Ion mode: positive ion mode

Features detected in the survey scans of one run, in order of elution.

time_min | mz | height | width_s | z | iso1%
1.22 | 141.020 | 5.5e1 | 8 | - | -
1.22 | 589.975 | 5.2e1 | 3 | - | -
1.23 | 319.043 | 5.1e1 | 10 | - | -
1.23 | 158.961 | 3.7e1 | 5 | - | -
1.24 | 304.038 | 6.3e1 | 10 | - | -
1.28 | 608.023 | 3.6e1 | 3 | - | -
1.30 | 348.067 | 1.2e2 | 2 | - | -
1.30 | 131.090 | 8.1e1 | 2 | - | -
1.31 | 277.032 | 6.4e1 | 3 | - | -
1.31 | 397.992 | 4.7e1 | 3 | - | -
1.31 | 115.041 | 4.2e1 | 6 | - | -
1.32 | 677.051 | 6.1e1 | 6 | - | -
1.33 | 124.041 | 5.5e1 | 4 | - | -
1.33 | 377.036 | 4.2e1 | 3 | - | -
1.33 | 334.999 | 4.1e1 | 7 | - | -
1.34 | 693.020 | 5.4e1 | 19 | - | -
1.34 | 320.038 | 4.8e1 | 11 | - | -
1.34 | 503.983 | 3.5e1 | 4 | - | -
1.34 | 360.039 | 4.5e1 | 9 | - | -
1.34 | 810.932 | 3.9e1 | 5 | - | -
1.36 | 113.965 | 5.3e1 | 35 | - | -
1.38 | 435.950 | 4.5e1 | 3 | - | -
1.40 | 304.043 | 6.1e1 | 12 | - | -
1.41 | 141.960 | 1.1e2 | 32 | - | -
1.41 | 133.035 | 7.8e1 | 5 | - | -
1.42 | 150.059 | 1.5e2 | 6 | - | -
1.42 | 251.069 | 7.7e1 | 7 | - | -
1.42 | 104.054 | 3.6e1 | 6 | - | -
1.43 | 133.032 | 8.0e1 | 6 | - | -
1.45 | 721.026 | 5.2e1 | 7 | - | -
1.46 | 233.058 | 1.0e2 | 6 | - | -
1.46 | 340.076 | 8.1e1 | 8 | - | -
1.46 | 162.024 | 6.3e1 | 7 | - | -
1.46 | 1080.040 | 5.9e1 | 7 | 1 | 34
1.46 | 707.054 | 4.4e1 | 6 | - | -
1.47 | 482.095 | 1.4e2 | 7 | 1 | 27
1.47 | 667.111 | 3.8e1 | 5 | - | -
1.48 | 664.099 | 1.1e2 | 5 | 1 | 34
1.48 | 158.963 | 4.3e1 | 15 | - | -
1.51 | 1023.112 | 7.2e1 | 7 | 1 | 46
